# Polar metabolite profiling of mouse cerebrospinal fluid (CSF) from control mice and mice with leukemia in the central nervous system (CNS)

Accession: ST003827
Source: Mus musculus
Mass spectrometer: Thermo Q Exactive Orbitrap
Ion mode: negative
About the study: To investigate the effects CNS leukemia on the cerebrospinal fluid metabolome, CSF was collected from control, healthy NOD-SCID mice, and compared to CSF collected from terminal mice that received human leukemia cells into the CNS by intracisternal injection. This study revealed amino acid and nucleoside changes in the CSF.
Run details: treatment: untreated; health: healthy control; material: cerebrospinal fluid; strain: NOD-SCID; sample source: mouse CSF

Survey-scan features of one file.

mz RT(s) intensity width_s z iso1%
154.051 633 1.2e6 19 - -
114.020 633 1.1e6 38 - -
417.042 633 8.6e5 6 - -
137.035 633 6.4e5 10 - -
442.001 633 6.0e5 14 - -
128.981 633 5.8e5 13 - -
247.031 633 5.6e5 10 - -
248.971 633 5.2e5 3 - -
534.970 633 5.0e5 12 1 15
423.053 633 4.8e5 9 - -
437.019 634 2.2e6 12 - -
72.993 635 1.5e6 40 - -
118.051 635 1.4e6 11 - -
260.041 635 7.4e5 9 - -
194.046 635 6.3e5 35 - -
160.025 635 6.2e5 24 - -
193.062 635 5.4e5 25 - -
378.037 636 1.4e6 17 - -
380.037 636 7.7e5 10 - -
95.980 636 6.4e5 102 - -
130.981 636 6.3e5 16 - -
181.062 636 6.1e5 10 - -
437.980 636 5.8e5 5 - -
198.005 636 5.6e5 10 - -
285.025 636 5.4e5 10 - -
325.078 637 3.3e6 11 1 14
306.986 638 4.3e6 3 1 11
302.052 638 2.4e6 17 - -
228.997 638 2.2e6 3 - -
320.063 638 2.1e6 20 1 16
257.031 638 2.1e6 15 - -
129.025 638 1.6e6 13 - -
341.073 638 1.6e6 26 - -
257.982 638 1.2e6 5 - -
364.992 638 1.2e6 3 - -
194.997 638 1.2e6 13 - -
205.036 638 1.2e6 13 - -
602.988 638 9.9e5 10 - -
275.013 638 8.9e5 3 - -
369.047 638 8.6e5 10 - -
350.042 638 5.8e5 8 - -
306.083 638 5.7e5 14 - -
77.013 638 5.6e5 17 - -
166.054 638 5.6e5 16 - -
72.009 638 5.6e5 16 - -
458.040 638 5.5e5 13 - -
186.077 638 5.2e5 10 - -
391.100 638 4.7e5 8 - -
251.041 639 9.4e5 11 - -
144.997 639 8.7e5 29 - -
167.002 639 7.4e5 10 - -
197.996 639 6.2e5 11 - -
183.030 639 6.2e5 14 - -
177.031 639 5.8e5 16 - -
444.060 641 5.2e5 10 - -
369.032 641 3.3e6 11 1 15
385.027 641 2.8e6 12 - -
307.068 641 2.6e6 13 - -
228.052 641 2.4e6 14 1 14
436.976 641 1.9e6 15 - -
410.988 641 1.8e6 6 1 12
184.025 641 1.7e6 13 - -
142.981 641 1.5e6 38 - -
426.983 641 1.4e6 5 - -
232.046 641 1.0e6 8 - -
242.031 641 9.9e5 11 - -
221.031 641 6.8e5 6 - -
305.033 641 6.4e5 21 - -
408.972 641 6.0e5 21 1 33
163.052 641 6.0e5 37 - -
137.035 641 5.8e5 14 - -
392.986 641 4.7e5 5 - -
140.012 643 2.0e6 13 - -
387.042 643 1.6e6 10 1 13
337.041 643 1.1e6 15 - -
203.001 643 1.0e6 19 - -
70.030 643 5.9e5 24 - -
166.015 643 5.6e5 19 - -
151.994 643 4.7e5 16 - -
187.025 644 1.6e6 21 - -
160.937 644 6.0e5 21 - -
117.037 644 5.8e5 32 - -
170.046 644 5.4e5 30 - -
264.073 644 4.7e5 27 - -
104.990 646 7.5e5 25 - -
290.052 646 4.8e5 5 - -
88.988 647 4.4e6 8 - -
107.024 647 3.1e6 22 - -
105.023 647 2.6e6 21 - -
407.084 647 2.5e6 20 1 15
274.981 647 1.2e6 9 - -
476.939 647 1.2e6 8 - -
363.033 647 8.7e5 12 - -
458.903 647 7.6e5 14 - -
333.060 647 7.3e5 11 - -
131.016 647 7.1e5 18 - -
347.007 647 6.3e5 17 - -
506.949 647 4.8e5 10 - -
350.074 647 4.7e5 21 - -
396.961 649 2.3e6 3 - -
78.959 649 2.1e6 16 - -
198.986 649 1.8e6 19 - -
257.982 649 1.4e6 5 - -
86.025 649 1.2e6 60 - -
290.020 649 1.1e6 13 - -
572.979 649 9.7e5 5 - -
378.962 649 7.1e5 11 - -
204.088 649 6.2e5 25 - -
132.946 649 6.1e5 14 - -
492.942 649 5.5e5 5 - -
297.883 649 4.8e5 8 - -
296.963 649 4.7e5 4 - -
376.998 650 8.2e5 16 - -
105.023 651 2.8e6 16 - -
396.973 651 1.8e6 19 - -
362.978 651 1.6e6 13 - -
194.947 651 1.2e6 11 - -
366.010 651 1.0e6 13 - -
334.019 651 9.0e5 10 - -
153.020 651 7.5e5 19 - -
246.030 651 7.4e5 8 - -
130.051 651 7.4e5 14 - -
90.752 651 5.9e5 13 - -
304.992 651 5.5e5 16 - -
275.022 651 5.4e5 11 - -
174.947 651 5.1e5 10 - -
139.051 651 4.9e5 33 - -
193.036 652 5.0e6 30 - -
291.017 652 4.7e6 15 - -
236.041 652 4.6e6 10 - -
88.988 652 4.2e6 5 - -
348.027 652 3.7e6 16 - -
219.032 652 2.9e6 14 - -
237.025 652 2.9e6 11 - -
247.027 652 2.8e6 13 - -
318.016 652 2.7e6 11 - -
134.018 652 2.1e6 14 - -
365.017 652 1.9e6 20 - -
255.015 652 1.0e6 13 - -
76.970 652 9.9e5 96 - -
436.055 652 7.8e5 4 - -
218.035 652 7.8e5 13 - -
378.049 652 7.6e5 10 - -
169.015 652 6.4e5 22 - -
437.038 652 6.3e5 11 - -
345.047 652 6.2e5 10 - -
295.885 652 5.9e5 8 - -
336.057 652 5.7e5 10 - -
292.068 652 5.0e5 29 - -
241.036 652 4.9e5 30 - -
365.054 652 4.8e5 10 - -
329.052 652 4.7e5 8 - -
421.043 653 2.9e6 8 - -
414.051 653 1.1e6 18 - -
507.044 653 7.1e5 8 - -
408.060 653 6.4e5 10 1 37
359.063 653 5.0e5 14 - -
161.046 654 1.8e6 21 - -
105.048 654 1.0e6 19 - -
215.033 654 8.8e5 18 - -
319.031 654 7.6e5 10 - -
197.977 654 7.2e5 22 - -
345.058 654 6.5e5 7 - -
163.061 654 6.1e5 35 - -
454.066 654 5.2e5 8 - -
231.015 654 4.9e5 11 - -
327.036 654 4.6e5 16 - -
321.028 655 3.0e6 22 1 13
320.031 655 8.8e5 16 - -
257.982 655 8.4e5 3 - -
233.031 655 8.3e5 24 - -
197.996 655 6.4e5 10 - -
243.015 655 6.0e5 10 - -
392.028 656 2.5e6 8 - -
393.068 656 1.4e6 15 - -
453.034 656 1.3e6 14 - -
134.046 657 3.7e6 13 - -
452.050 657 2.7e6 11 - -
206.031 657 2.4e6 8 - -
130.023 657 2.2e6 22 - -
385.042 657 1.6e6 21 - -
522.976 657 1.0e6 16 - -
451.054 657 9.6e5 8 - -
146.010 657 8.9e5 10 - -
426.043 657 6.6e5 5 - -
165.020 657 5.2e5 10 - -
280.978 657 5.2e5 4 - -
396.020 658 5.4e5 11 - -
537.054 658 4.8e5 11 - -
198.005 658 1.3e6 13 - -
149.009 658 1.1e6 13 - -
277.038 658 1.1e6 8 - -
244.046 658 6.1e5 10 - -
453.053 658 5.2e5 12 - -
153.991 658 4.9e5 8 - -
249.042 660 8.3e5 9 - -
361.090 660 2.1e6 12 - -
527.070 660 7.9e5 19 - -
146.994 660 6.0e5 6 - -
200.986 660 5.4e5 22 - -
261.025 662 2.1e6 11 - -
426.983 662 1.5e6 10 - -
218.039 662 8.6e5 8 - -
394.044 662 5.3e5 19 - -
378.037 663 2.6e6 33 - -
135.038 663 1.5e6 16 - -
408.032 663 8.7e5 10 - -
422.985 663 7.4e5 29 - -
407.009 663 6.2e5 14 - -
135.018 663 5.5e5 13 - -
295.010 663 5.5e5 11 - -
616.997 663 5.1e5 11 1 27
423.000 664 1.5e6 19 - -
456.993 665 4.8e6 25 1 20
135.037 665 3.4e6 17 - -
134.988 665 2.9e6 10 - -
423.053 665 2.9e6 31 - -
135.071 665 2.3e6 10 - -
171.030 665 2.0e6 21 - -
380.037 665 1.7e6 13 1 31
135.022 665 1.3e6 25 - -
423.062 665 1.1e6 21 - -
135.012 665 9.6e5 10 - -
437.006 665 8.9e5 13 - -
306.052 665 8.7e5 10 - -
86.001 665 7.0e5 11 - -
602.988 665 6.6e5 5 - -
257.982 665 6.3e5 5 - -
335.063 665 5.5e5 11 - -
438.008 665 4.6e5 6 - -
647.007 666 3.2e6 11 1 24
127.004 666 5.8e6 8 - -
209.019 666 4.9e6 17 1 11
152.987 666 9.4e5 13 - -
536.959 666 9.2e5 10 - -
105.758 666 7.2e5 30 - -
422.977 666 5.4e5 21 - -
206.935 666 5.1e5 10 - -
306.083 666 4.8e5 6 - -
438.983 668 4.0e6 13 1 19
207.005 668 1.7e6 17 - -
135.056 668 1.5e6 11 - -
135.041 668 1.2e6 8 - -
89.006 668 1.1e6 14 - -
182.997 668 6.5e5 6 - -
125.002 668 5.8e5 11 - -
215.020 668 5.7e5 10 - -
534.970 669 1.9e6 10 - -
417.041 669 5.5e5 19 - -
135.072 670 2.7e6 6 - -
118.015 670 6.3e5 16 - -
278.057 670 5.3e5 19 - -
134.996 670 5.2e5 10 - -
114.020 670 4.7e5 40 - -
207.094 670 4.7e5 13 - -
423.257 670 4.7e5 8 - -
127.004 671 5.5e6 24 - -
307.048 671 3.1e6 28 - -
279.053 671 2.5e6 35 - -
72.993 671 1.4e6 17 - -
281.052 671 1.2e6 20 - -
279.036 671 1.1e6 12 - -
180.060 671 5.4e5 21 - -
313.066 671 5.3e5 5 - -
182.046 671 5.1e5 6 - -
101.044 671 4.8e5 19 - -
251.041 671 4.8e5 6 - -
351.038 673 5.7e6 43 - -
306.986 673 4.6e6 3 - -
104.035 673 3.1e6 16 - -
602.988 673 2.1e6 5 - -
350.042 673 1.8e6 29 - -
459.001 673 1.7e6 5 - -
381.049 673 1.3e6 7 - -
255.015 673 1.2e6 10 - -
229.035 673 1.2e6 17 - -
152.989 673 1.1e6 14 - -
364.991 673 1.0e6 3 - -
295.067 673 9.5e5 25 - -
208.046 673 5.6e5 8 - -
151.994 673 5.0e5 10 - -
112.040 673 4.8e5 41 - -
423.047 674 2.9e6 30 - -
422.993 674 2.6e6 31 - -
197.009 674 2.0e6 21 - -
315.036 674 9.8e5 13 - -
152.035 674 6.7e5 237 - -
86.025 674 6.7e5 24 - -
289.116 674 6.2e5 7 - -
392.029 674 6.1e5 7 - -
253.036 674 5.6e5 8 - -
266.052 674 4.8e5 6 - -
228.997 676 5.2e6 3 - -
176.020 676 3.6e6 11 - -
157.012 676 2.7e6 10 - -
459.001 676 1.2e6 3 - -
362.992 676 8.9e5 4 - -
198.986 676 8.5e5 29 - -
257.982 676 8.0e5 2 - -
363.069 676 6.9e5 22 - -
265.057 676 6.9e5 13 - -
271.046 676 6.2e5 8 - -
325.021 676 5.7e5 12 - -
259.046 676 4.9e5 6 - -
193.062 676 4.8e5 6 - -
357.970 678 5.7e5 11 - -
333.047 678 4.8e5 23 - -
309.047 679 3.7e6 14 - -
278.052 679 5.2e5 7 - -
177.041 679 4.6e5 29 - -
138.038 679 4.6e5 8 - -
335.073 681 2.4e6 13 - -
215.020 681 5.1e5 10 - -
125.995 681 5.0e5 13 - -
291.084 681 5.0e5 10 - -
543.096 681 4.9e5 10 - -
249.025 682 4.0e6 12 - -
261.949 682 3.0e6 16 - -
267.036 682 2.0e6 13 1 4
105.022 682 1.2e6 6 - -
130.051 682 7.6e5 344 - -
197.996 682 6.6e5 10 - -
185.009 682 6.6e5 16 - -
363.058 682 5.8e5 14 - -
201.052 682 5.0e5 18 - -
118.999 684 5.3e6 5 - -
317.016 684 2.2e6 12 - -
465.034 684 1.5e6 10 1 21
332.063 684 8.2e5 15 - -
310.989 684 6.9e5 31 - -
303.084 684 6.1e5 13 - -
172.062 684 4.8e5 13 - -
310.050 684 4.6e5 13 - -
338.967 684 4.6e5 14 - -
483.044 685 5.8e5 13 - -
335.063 686 6.6e5 6 - -
337.048 686 5.8e5 14 - -
422.039 687 2.4e6 23 - -
221.030 687 1.8e6 12 - -
184.986 687 1.4e6 10 - -
375.058 687 1.1e6 19 - -
366.068 687 8.4e5 26 - -
239.004 687 7.6e5 24 - -
205.036 687 6.4e5 13 - -
352.042 687 6.0e5 22 - -
259.023 687 5.2e5 10 - -
299.041 687 4.9e5 12 - -
422.058 687 4.9e5 5 - -
341.073 688 3.9e6 11 1 15
245.030 689 1.0e6 26 - -
197.977 689 7.9e5 27 - -
357.047 689 7.6e5 19 - -
161.026 689 7.1e5 45 - -
261.966 689 5.4e5 13 - -
557.082 689 5.3e5 6 - -
163.052 689 4.7e5 64 - -
154.051 689 4.6e5 30 - -
394.032 690 7.2e5 13 - -
219.176 690 5.0e5 346 - -
262.057 690 4.7e5 5 - -
233.011 692 7.1e5 13 - -
360.058 692 7.0e5 10 1 20
118.994 692 6.3e5 8 - -
304.996 694 2.3e6 18 - -
291.017 694 2.0e6 14 1 12
134.046 694 1.6e6 16 - -
368.977 694 1.4e6 14 - -
134.988 694 7.7e5 11 - -
135.038 694 6.7e5 11 - -
119.002 694 6.6e5 10 - -
197.996 694 6.1e5 16 - -
160.062 694 5.9e5 54 - -
245.994 695 4.9e6 8 - -
91.040 695 4.5e6 163 - -
206.031 695 2.6e6 14 - -
72.993 695 2.3e6 11 - -
135.036 695 1.9e6 22 - -
204.052 695 1.8e6 18 - -
201.004 695 1.3e6 21 - -
421.043 695 1.0e6 19 - -
203.001 695 6.0e5 11 - -
214.017 695 5.9e5 13 - -
219.032 695 5.4e5 14 - -
149.009 697 5.0e6 13 - -
135.025 697 1.8e6 6 - -
277.001 697 1.1e6 9 - -
334.022 697 1.0e6 11 - -
280.961 697 9.2e5 10 - -
118.994 697 7.5e5 8 - -
154.995 697 4.8e5 18 - -
234.062 698 5.0e6 11 1 10
263.022 698 4.0e6 12 - -
219.015 698 2.8e6 14 - -
262.025 698 8.6e5 13 - -
316.012 698 7.8e5 11 - -
319.012 698 7.6e5 13 - -
403.033 698 7.4e5 16 - -
304.000 698 7.0e5 14 - -
163.061 698 6.0e5 261 - -
364.021 698 5.8e5 12 - -
